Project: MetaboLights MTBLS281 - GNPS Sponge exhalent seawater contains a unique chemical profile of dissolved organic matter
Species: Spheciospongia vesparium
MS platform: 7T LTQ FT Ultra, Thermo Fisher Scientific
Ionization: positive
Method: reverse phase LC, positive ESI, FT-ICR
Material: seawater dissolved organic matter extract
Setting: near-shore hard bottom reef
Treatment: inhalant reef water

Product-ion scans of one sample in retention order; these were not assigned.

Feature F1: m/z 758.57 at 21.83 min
dominant, > 70 %: 740.3577. major, 30–70 %: 741.0224. minor, 10–30 %: 326.0968 380.4370 416.1354 494.4569 525.3706 540.4959 618.5376 619.1633 623.8954 668.0659 700.3167 720.4345 726.2789. trace, ≤ 10 %: 367.2841 449.9612 504.2875 524.5322 551.2933 569.2054 607.2084 649.8261 695.1986 713.4473 717.3071 721.9470.

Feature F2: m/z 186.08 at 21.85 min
dominant, > 70 %: 168.0195. minor, 10–30 %: 126.0583 144.0438. trace, ≤ 10 %: 59.9002 127.0973 130.1379 137.9477 169.1167.

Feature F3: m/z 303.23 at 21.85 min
dominant, > 70 %: 285.1436. minor, 10–30 %: 257.2604 261.1434 267.2250 286.1288. trace, ≤ 10 %: 175.2063 190.9595 193.0660 201.1751 243.1575 244.1158 247.2375 258.1359 259.2777 273.2120 275.2044.

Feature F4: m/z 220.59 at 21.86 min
dominant, > 70 %: 202.0510 203.0603. major, 30–70 %: 204.0777. minor, 10–30 %: 136.9324 160.0111 161.0023 162.1477 163.1028 164.0149 174.9615 177.0626 177.9431 179.1042 191.9855 193.0629. trace, ≤ 10 %: 90.9857 109.0353 150.0006 150.9639 165.0757 176.0556 185.1874 185.9126 200.1569 205.0373.

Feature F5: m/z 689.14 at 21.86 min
dominant, > 70 %: 670.3842 671.2709. major, 30–70 %: 644.1423 653.2126. minor, 10–30 %: 363.2830 377.1586 589.2075 602.1395 609.1648 624.4041 626.3171 628.1146 642.3217 643.1785 652.5372 666.0782 679.5641. trace, ≤ 10 %: 347.9944 404.3719 413.4966 440.3710 563.4102 598.2487 603.3633 614.6127 625.2330 645.0280 661.1537.

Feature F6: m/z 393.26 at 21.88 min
dominant, > 70 %: 347.1149 375.1068. minor, 10–30 %: 219.2049 265.0889 287.2536 305.1806 357.0523. trace, ≤ 10 %: 169.1226 247.1112 285.1469 334.2501 361.0322 365.0830 375.9076.

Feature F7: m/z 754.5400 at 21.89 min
dominant, > 70 %: 695.2532. major, 30–70 %: 695.7555. minor, 10–30 %: 319.1720 363.2678 425.0957 467.2419 478.5134 537.2974 571.2994 611.6546 613.5665 692.3006 704.4415 735.9858 745.1914. trace, ≤ 10 %: 374.3694 410.2790 458.0861 549.6721 572.7562 585.5389 647.5981 688.0977 696.4198 710.6390 722.9289 724.0782 737.0612.

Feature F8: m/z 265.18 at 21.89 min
dominant, > 70 %: 182.0550. major, 30–70 %: 247.0508. minor, 10–30 %: 181.1071. trace, ≤ 10 %: 205.1404 219.1409 248.0247 265.1797.

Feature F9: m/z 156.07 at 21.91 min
dominant, > 70 %: 113.9691 137.9832. major, 30–70 %: 110.0220. minor, 10–30 %: 95.9538 128.0477. trace, ≤ 10 %: 59.9663 83.8883 138.9263.

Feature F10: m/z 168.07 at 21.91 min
dominant, > 70 %: 125.9784. major, 30–70 %: 123.9013 150.0109. minor, 10–30 %: 138.0919 139.9083. trace, ≤ 10 %: 95.9089 98.0950 107.9764 109.0495 125.0710 126.8694.

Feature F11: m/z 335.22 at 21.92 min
dominant, > 70 %: 317.0913. minor, 10–30 %: 275.1114 289.0713 299.3203 318.1111. trace, ≤ 10 %: 111.0072 195.0686 217.0946 277.1484 280.9455 290.0624 293.1961 300.2686 307.2463.

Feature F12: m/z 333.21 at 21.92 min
dominant, > 70 %: 315.1234. minor, 10–30 %: 287.1028 297.0394. trace, ≤ 10 %: 189.0842 204.9819 217.0672 268.8554 273.1076 305.0667 316.0977.

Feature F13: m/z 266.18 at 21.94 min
dominant, > 70 %: 183.0071. major, 30–70 %: 182.0571 248.0647. trace, ≤ 10 %: 138.1386 178.1035 180.9598 206.1931 220.1553 249.1526 251.1381.

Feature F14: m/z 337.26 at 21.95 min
dominant, > 70 %: 319.1462. minor, 10–30 %: 291.0664 301.0240. trace, ≤ 10 %: 166.1999 275.0969 292.2284 295.2411 305.0839 320.1741.

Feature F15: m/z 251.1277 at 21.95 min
dominant, > 70 %: 176.9911 233.0947. major, 30–70 %: 191.1216 204.8960. minor, 10–30 %: 173.2183 186.9941 195.1781. trace, ≤ 10 %: 121.0099 146.9416 149.0470 158.8769 163.1373 165.0500 190.2111 193.1510 204.0890 207.1849 208.0070 215.1129 219.2669 223.0767 232.1299 234.0354.

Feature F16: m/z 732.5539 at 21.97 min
dominant, > 70 %: 670.1415 714.3719. major, 30–70 %: 212.2172 450.4257 604.3210 672.1664 686.8393 715.0544. minor, 10–30 %: 291.2481 370.3259 376.2753 383.2355 461.2645 468.4177 476.1965 478.3388 496.5942 526.7032 599.8666 612.9575 622.9794 651.4181 659.9662 675.2822 687.4513 696.1646. trace, ≤ 10 %: 530.2148 605.2751.

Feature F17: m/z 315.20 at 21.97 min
dominant, > 70 %: 187.0714 297.0836. minor, 10–30 %: 241.2237 269.0406. trace, ≤ 10 %: 189.0674 212.1915 213.0548 227.1023 257.3083 259.1718 271.1500 273.2430 279.0733 285.1381.

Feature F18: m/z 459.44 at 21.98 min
dominant, > 70 %: 441.1230. minor, 10–30 %: 401.0676 415.0061 416.0583 423.0973 442.0128. trace, ≤ 10 %: 163.1368 245.1573 279.1433 281.1653 296.3339 299.0545 302.2164 329.3439 372.3109 384.9422 399.2599 404.9690 412.9986.

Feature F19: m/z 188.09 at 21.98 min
dominant, > 70 %: 169.9168. major, 30–70 %: 126.0502. minor, 10–30 %: 110.9172 128.0854 145.9531 170.9987. trace, ≤ 10 %: 113.9400 142.0798 151.9967 155.9411 159.9768.

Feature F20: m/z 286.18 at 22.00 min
dominant, > 70 %: 184.0064. major, 30–70 %: 268.1158. minor, 10–30 %: 167.1600 185.0365. trace, ≤ 10 %: 155.0170 225.2245 225.9910 226.9458 240.1208 241.0762 242.1606 244.0094 250.2313 254.1348 258.1909 269.1476.

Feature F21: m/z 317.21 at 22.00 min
dominant, > 70 %: 299.1187. minor, 10–30 %: 253.1407 271.1116 300.0568. trace, ≤ 10 %: 225.0770 255.2950 257.0710 275.0053 281.0452 289.2461.

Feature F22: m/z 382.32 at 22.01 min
dominant, > 70 %: 364.1130. minor, 10–30 %: 174.9014 280.2291 323.2073 336.0815 337.1639 338.0553 365.1116. trace, ≤ 10 %: 255.8967 266.1257 284.3283 286.1610 296.1344 321.0747 324.0786 332.1828 341.3052 346.3818 350.0737 359.6946.

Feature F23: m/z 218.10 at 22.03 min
dominant, > 70 %: 199.9982. major, 30–70 %: 126.0538 167.9134 186.0232. minor, 10–30 %: 138.0201 158.1344 176.0765 176.8694 190.1139. trace, ≤ 10 %: 172.0750 173.0118 201.0229.

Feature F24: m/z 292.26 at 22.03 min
dominant, > 70 %: 219.1046. major, 30–70 %: 274.0241. minor, 10–30 %: 275.0304. trace, ≤ 10 %: 232.2949 246.1208 264.0554.

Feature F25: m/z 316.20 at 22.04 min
dominant, > 70 %: 188.1170 298.0869. minor, 10–30 %: 185.0303 187.0492 242.1316 260.1384 270.1156 274.1574 288.1429 298.9905. trace, ≤ 10 %: 210.1025 220.2224 228.0960 229.0810 232.1951 256.2325 256.9256 272.3022.

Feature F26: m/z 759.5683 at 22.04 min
dominant, > 70 %: 740.9413. major, 30–70 %: 714.8726. minor, 10–30 %: 360.0593 437.2406 568.0871 574.9173 630.8983 631.5117 661.1699 666.6684 694.5987 700.0359 705.6794 715.8181 741.6788. trace, ≤ 10 %: 340.3716 420.4822 434.4041 450.5360 453.1953 551.0389 659.5288 663.6556 677.3275 679.5212 685.2076 692.1951 713.2352.

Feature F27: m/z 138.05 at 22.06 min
dominant, > 70 %: 95.9885. major, 30–70 %: 96.8615 109.9591. minor, 10–30 %: 120.0646 121.0048. trace, ≤ 10 %: 94.8843.

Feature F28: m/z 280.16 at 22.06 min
dominant, > 70 %: 166.9889 167.8946 262.2061. minor, 10–30 %: 148.9150 150.0346 220.2409 238.1299 244.1934. trace, ≤ 10 %: 166.0670 206.0702 218.0816 219.0325 222.2051 224.2651 234.2905 234.9846 236.1600 245.1640 248.2469 251.9971.

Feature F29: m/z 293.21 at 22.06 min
dominant, > 70 %: 275.0855. minor, 10–30 %: 219.1804 220.2222 247.0953 257.0186. trace, ≤ 10 %: 234.2575 237.1696 251.0260 261.0321 265.0828 276.1871.

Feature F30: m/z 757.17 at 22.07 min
dominant, > 70 %: 713.1586 739.1819. major, 30–70 %: 697.3562. minor, 10–30 %: 238.1394 334.3017 352.3253 417.4763 463.3237 477.5513 557.3063 578.3247 583.6462 589.5145 592.9523 692.3464 693.2515 693.9014 711.5001 712.5058 716.8146 720.8013 721.3308 724.4865 740.5922 748.3109. trace, ≤ 10 %: 429.2801 622.3644 727.5435.
